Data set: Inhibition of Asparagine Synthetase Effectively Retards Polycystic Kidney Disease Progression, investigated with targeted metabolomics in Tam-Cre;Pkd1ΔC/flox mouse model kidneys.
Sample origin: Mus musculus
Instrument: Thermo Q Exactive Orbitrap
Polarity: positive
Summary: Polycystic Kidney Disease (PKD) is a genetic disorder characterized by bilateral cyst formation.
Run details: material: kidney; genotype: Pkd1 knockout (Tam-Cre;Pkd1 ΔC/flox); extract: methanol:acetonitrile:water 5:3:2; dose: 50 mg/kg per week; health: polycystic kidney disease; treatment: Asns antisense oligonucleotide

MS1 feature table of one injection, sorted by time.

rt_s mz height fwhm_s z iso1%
110 183.102 1.6e5 3 - -
110 799.047 1.5e5 2 - -
110 939.639 1.4e5 2 - -
110 165.091 1.3e5 2 - -
110 333.148 1.0e5 1 - -
110 213.110 7.7e4 3 - -
110 939.496 7.2e4 4 - -
110 105.034 7.5e5 1 - -
110 363.238 4.1e5 1 - -
110 102.034 3.5e5 13 - -
110 234.116 3.3e5 2 - -
110 599.380 2.0e5 1 - -
110 878.751 1.9e5 3 - -
110 798.957 1.8e5 2 - -
110 355.173 1.7e5 1 - -
110 878.551 1.4e5 2 2 60
110 778.697 1.4e5 2 - -
110 940.211 1.4e5 1 - -
110 939.781 1.3e5 5 - -
110 568.854 1.1e5 1 - -
110 940.068 1.1e5 2 - -
110 798.865 1.0e5 3 - -
110 778.554 9.8e4 3 - -
110 799.230 9.2e4 3 - -
110 297.145 8.6e4 4 - -
110 258.110 8.6e4 5 - -
110 191.079 8.4e4 1 - -
110 225.109 8.3e4 3 - -
110 239.089 7.3e4 2 - -
110 822.935 7.1e4 3 - -
110 182.985 1.2e6 16 1 7
110 176.038 1.1e6 1 - -
110 218.211 7.4e5 1 - -
110 385.220 7.0e5 2 1 16
110 171.099 5.4e5 2 - -
110 213.142 5.3e5 2 - -
110 224.041 4.7e5 1 - -
110 333.051 4.1e5 1 - -
110 174.022 4.0e5 2 - -
110 113.096 3.8e5 1 - -
110 371.131 3.6e5 1 - -
110 311.070 2.3e5 1 - -
110 317.189 2.3e5 1 - -
110 134.027 2.1e5 1 - -
110 520.650 1.6e5 1 - -
110 523.001 1.6e5 1 - -
110 164.038 1.5e5 1 - -
110 259.151 1.3e5 2 - -
110 465.951 1.2e5 1 - -
110 274.201 1.2e5 1 - -
110 447.273 1.2e5 1 - -
110 169.086 1.2e5 5 - -
110 476.623 1.1e5 1 - -
110 478.975 1.1e5 1 - -
110 555.756 1.1e5 1 - -
110 535.660 1.0e5 1 - -
110 187.096 9.5e4 6 - -
110 366.176 9.1e4 1 - -
110 539.329 8.4e4 1 - -
110 149.117 8.1e4 2 - -
110 185.081 7.2e4 4 - -
110 557.754 7.2e4 1 - -
110 908.145 7.1e4 3 - -
110 297.167 7.1e4 2 - -
110 891.357 7.1e4 2 - -
110 136.062 5.9e4 8 - -
110 199.096 5.5e4 5 - -
111 192.066 1.2e6 1 - -
111 376.215 5.9e5 1 1 19
111 146.060 2.5e5 1 - -
111 448.211 2.1e5 1 - -
111 374.254 2.0e5 1 - -
111 257.168 1.7e5 2 - -
111 365.193 1.7e5 1 - -
111 169.122 1.7e5 4 - -
111 112.519 1.5e5 14 - -
111 123.117 1.4e5 2 - -
111 174.055 1.4e5 1 - -
111 878.451 1.3e5 3 2 119
111 822.685 1.2e5 3 - -
111 167.107 1.2e5 12 - -
111 334.205 1.1e5 1 - -
111 822.310 1.1e5 4 - -
111 568.679 1.0e5 1 - -
111 157.989 1.0e5 19 - -
111 552.352 9.9e4 1 - -
111 211.169 9.5e4 3 - -
111 731.165 8.7e4 2 - -
111 180.990 7.9e4 11 - -
111 761.986 6.0e4 2 - -
111 285.131 3.3e5 1 - -
111 226.144 3.2e5 2 - -
111 245.138 3.2e5 1 - -
111 362.254 2.5e5 2 - -
111 298.201 1.8e5 1 - -
111 244.096 1.7e5 1 - -
111 247.111 1.6e5 2 - -
111 227.128 1.5e5 2 - -
111 822.435 1.5e5 3 - -
111 778.410 1.2e5 3 - -
111 878.651 1.2e5 3 - -
111 273.131 1.2e5 1 - -
111 295.115 1.0e5 2 - -
111 238.105 1.0e5 1 - -
111 290.160 1.0e5 2 - -
111 761.843 5.3e4 2 - -
111 194.081 1.3e6 1 1 10
111 216.123 4.2e5 1 - -
111 367.226 2.0e5 1 - -
111 287.233 1.9e5 1 - -
111 345.227 1.4e5 1 - -
111 270.042 1.4e5 1 - -
111 891.657 1.3e5 4 - -
111 304.158 9.5e4 1 - -
111 253.141 5.9e4 1 - -
111 260.149 5.6e4 6 - -
111 233.092 1.0e6 2 1 13
111 90.008 1.8e5 5 - -
111 255.120 1.1e5 2 - -
111 112.518 8.0e4 8 - -
111 255.074 7.0e4 1 - -
111 349.989 6.2e4 1 - -
111 323.146 4.9e4 2 - -
112 321.131 9.5e5 1 1 23
112 299.149 8.1e5 1 1 15
112 165.076 4.0e5 1 - -
112 166.106 3.4e5 1 - -
112 494.812 2.3e5 6 - -
112 135.081 1.8e5 2 - -
112 332.243 1.4e5 1 - -
112 153.091 9.9e4 8 - -
112 512.822 7.2e4 4 - -
112 197.117 6.6e4 11 - -
112 202.144 6.6e4 1 - -
112 341.157 6.3e4 1 - -
112 151.075 5.1e4 2 - -
112 99.014 3.8e5 2 - -
112 315.144 2.2e5 1 - -
112 288.633 1.1e5 3 - -
112 184.133 1.0e5 2 - -
112 337.126 8.7e4 2 - -
112 441.188 6.5e4 6 - -
112 905.338 5.0e4 2 - -
112 441.246 2.1e5 3 - -
112 90.008 1.8e5 6 - -
112 209.154 1.8e5 1 - -
112 300.217 1.6e5 2 - -
112 221.686 1.6e5 1 - -
112 486.227 1.5e5 1 - -
112 244.154 1.1e5 2 - -
112 171.102 9.1e4 3 - -
112 441.209 6.8e4 1 - -
112 681.235 5.6e4 2 - -
112 174.957 5.5e4 5 - -
112 116.107 5.2e4 2 - -
112 211.144 4.9e4 2 - -
113 231.142 4.6e5 1 - -
113 414.285 2.7e5 1 - -
113 287.633 2.3e5 3 2 38
113 200.143 1.7e5 1 - -
113 303.058 1.7e5 7 - -
113 242.139 1.5e5 2 - -
113 315.137 1.3e5 1 - -
113 542.322 1.3e5 3 1 47
113 405.238 1.2e5 80 - -
113 169.086 1.1e5 4 - -
113 290.142 1.0e5 1 - -
113 155.992 6.6e4 9 - -
113 209.117 5.6e4 5 - -
113 129.091 5.6e4 5 - -
113 384.274 9.1e5 1 1 22
113 252.121 4.9e5 1 - -
113 238.144 3.9e5 1 - -
113 97.515 3.3e5 20 - -
113 195.993 2.0e5 20 - -
113 287.146 1.9e5 2 - -
113 112.528 1.7e5 75 - -
113 278.136 8.9e4 1 - -
113 265.165 8.6e4 1 - -
113 359.170 6.7e4 1 - -
113 181.086 6.0e4 3 - -
113 174.953 5.6e4 6 - -
113 295.151 5.0e4 2 - -
113 153.127 4.8e4 2 - -
113 218.139 1.2e6 1 - -
113 273.167 8.2e5 1 1 12
113 425.215 7.7e5 32 1 20
113 251.185 4.5e5 2 1 14
113 200.128 2.9e5 1 - -
113 289.157 2.1e5 5 2 37
113 223.169 1.7e5 3 - -
113 317.193 1.2e5 1 - -
113 113.528 5.7e4 4 - -
113 270.170 1.4e6 1 1 15
113 314.233 4.4e5 1 1 21
113 373.274 3.8e5 1 1 34
113 252.159 2.3e5 1 - -
113 208.097 2.0e5 1 - -
113 355.263 1.4e5 1 - -
113 571.348 1.4e5 1 - -
